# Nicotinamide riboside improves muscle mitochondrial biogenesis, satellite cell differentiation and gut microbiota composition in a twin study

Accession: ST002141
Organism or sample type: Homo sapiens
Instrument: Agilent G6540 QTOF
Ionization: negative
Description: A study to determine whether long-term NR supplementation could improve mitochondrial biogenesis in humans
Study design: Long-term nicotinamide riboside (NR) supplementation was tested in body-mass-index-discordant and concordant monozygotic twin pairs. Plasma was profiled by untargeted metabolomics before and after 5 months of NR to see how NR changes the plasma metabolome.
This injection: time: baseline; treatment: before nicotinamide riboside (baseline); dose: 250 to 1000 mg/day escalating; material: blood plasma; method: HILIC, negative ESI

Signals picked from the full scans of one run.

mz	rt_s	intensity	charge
524.992	5	1.2e3	-
835.007	7	8.9e2	-
372.989	7	8.5e2	-
875.003	7	8.1e2	-
577.004	7	1.0e3	-
592.995	7	9.9e2	-
238.996	7	8.4e2	-
362.990	8	1.1e3	-
481.001	8	9.9e2	-
622.994	8	9.1e2	-
398.992	8	1.2e3	-
643.007	9	8.8e2	-
530.995	10	1.1e3	-
761.007	10	9.6e2	-
835.000	10	8.4e2	-
546.995	10	1.2e3	-
651.004	10	1.1e3	-
529.001	11	1.2e3	-
662.997	11	1.1e3	-
825.004	11	8.6e2	-
410.993	11	1.2e3	-
891.006	11	8.5e2	-
769.007	11	8.4e2	-
290.993	12	1.0e3	-
272.996	12	9.3e2	-
889.005	12	8.4e2	-
310.993	12	8.3e2	-
342.995	13	1.2e3	-
434.999	13	1.2e3	-
283.000	13	1.1e3	-
246.996	13	9.5e2	-
906.999	13	8.2e2	-
814.997	13	8.1e2	-
478.999	13	1.1e3	-
304.994	13	9.3e2	-
723.004	13	9.2e2	-
619.001	14	1.1e3	-
746.997	15	1.1e3	-
815.009	15	9.4e2	-
705.004	15	9.3e2	-
679.007	15	9.3e2	-
873.005	15	8.1e2	-
418.990	15	1.2e3	-
396.996	15	1.2e3	-
386.994	15	1.2e3	-
438.998	15	1.1e3	-
380.991	15	9.5e2	-
663.008	15	9.4e2	-
348.992	15	8.5e2	-
887.008	15	8.4e2	-
362.994	16	1.2e3	-
484.994	16	1.2e3	-
286.992	16	9.0e2	-
840.997	16	8.8e2	-
254.989	16	8.3e2	-
334.987	17	9.1e2	-
282.995	17	8.9e2	-
92.007	17	8.2e2	-
828.995	17	8.1e2	-
436.990	18	9.3e2	-
546.995	18	1.2e3	-
847.011	18	9.5e2	-
933.001	18	9.1e2	-
330.995	18	9.1e2	-
764.997	18	8.2e2	-
657.005	19	1.1e3	-
757.007	19	9.4e2	-
588.993	20	1.2e3	-
334.994	20	1.1e3	-
242.989	20	9.4e2	-
236.980	20	9.2e2	-
260.995	20	8.7e2	-
495.000	21	1.1e3	-
340.996	21	1.3e3	-
399.000	21	9.6e2	-
698.995	21	8.9e2	-
825.004	21	8.7e2	-
344.984	22	1.2e3	-
658.998	22	1.2e3	-
518.994	22	1.0e3	-
492.997	22	1.2e3	-
540.990	22	1.1e3	-
701.005	22	1.0e3	-
322.996	24	1.1e3	-
727.004	26	1.3e3	-
839.005	26	1.0e3	-
891.007	26	9.3e2	-
254.990	26	1.3e3	-
360.994	26	1.2e3	-
767.003	26	1.1e3	-
735.000	26	1.0e3	-
799.002	26	1.0e3	-
815.005	26	9.3e2	-
747.005	27	1.3e3	-
593.004	27	1.2e3	-
312.994	27	1.2e3	-
697.001	27	1.2e3	-
713.004	27	1.2e3	-
941.005	27	1.2e3	-
342.991	27	1.2e3	-
797.013	27	1.1e3	-
132.867	27	1.0e3	-
791.002	27	1.0e3	-
224.996	27	9.4e2	-
881.013	27	9.3e2	-
248.998	27	9.0e2	-
963.009	27	8.8e2	-
899.013	27	8.5e2	-
987.004	27	8.3e2	-
981.007	27	8.3e2	-
745.006	27	1.3e3	-
661.003	27	1.3e3	-
192.991	27	1.2e3	-
673.003	27	1.2e3	-
743.008	27	1.2e3	-
298.996	27	1.2e3	-
813.012	27	1.2e3	-
831.009	27	1.1e3	-
965.013	27	1.1e3	-
168.990	27	1.1e3	-
791.011	27	1.1e3	-
825.013	27	1.1e3	-
328.996	27	1.1e3	-
857.008	27	1.0e3	-
861.008	27	1.0e3	-
913.009	27	1.0e3	-
783.008	27	9.9e2	-
835.008	27	9.6e2	-
819.000	27	9.4e2	-
905.000	27	9.2e2	-
845.001	27	9.2e2	-
310.994	27	9.2e2	-
270.991	27	8.7e2	-
773.009	28	1.3e3	-
282.999	28	1.2e3	-
757.007	28	1.2e3	-
659.003	28	1.2e3	-
252.991	28	1.2e3	-
685.002	28	1.2e3	-
869.008	28	1.1e3	-
236.995	28	1.1e3	-
739.005	28	1.1e3	-
907.009	28	1.1e3	-
871.006	28	1.1e3	-
823.011	28	1.0e3	-
741.005	28	1.0e3	-
841.008	28	1.0e3	-
919.009	28	1.0e3	-
873.008	28	1.0e3	-
915.006	28	9.7e2	-
807.008	28	9.5e2	-
246.996	28	9.4e2	-
867.008	28	9.3e2	-
937.014	28	9.3e2	-
903.008	28	9.2e2	-
953.014	28	8.7e2	-
889.011	28	8.6e2	-
1015.011	28	8.5e2	-
749.004	29	1.3e3	-
292.989	29	1.2e3	-
809.009	29	1.2e3	-
775.005	29	1.2e3	-
717.004	29	1.2e3	-
847.005	29	1.1e3	-
781.004	29	1.1e3	-
849.006	29	1.0e3	-
885.007	29	1.0e3	-
901.006	29	9.8e2	-
961.009	29	9.6e2	-
879.009	29	9.5e2	-
917.012	29	9.2e2	-
883.012	29	9.0e2	-
200.998	29	8.3e2	-
949.012	29	8.2e2	-
688.998	29	1.3e3	-
378.992	29	1.2e3	-
927.002	29	9.9e2	-
859.008	29	9.9e2	-
1023.008	29	8.7e2	-
787.007	30	1.1e3	-
921.010	30	9.9e2	-
805.009	30	1.2e3	-
322.992	30	1.2e3	-
865.009	30	1.1e3	-
744.998	31	1.1e3	-
795.006	31	1.0e3	-
685.009	31	9.2e2	-
893.002	31	8.2e2	-
414.993	32	1.1e3	-
761.003	32	1.1e3	-
689.008	32	1.1e3	-
755.005	32	1.1e3	-
957.012	32	1.0e3	-
236.980	32	9.9e2	-
793.005	32	9.6e2	-
925.014	32	9.5e2	-
1003.009	32	9.3e2	-
929.003	32	9.2e2	-
939.010	32	9.0e2	-
783.022	32	8.1e2	-
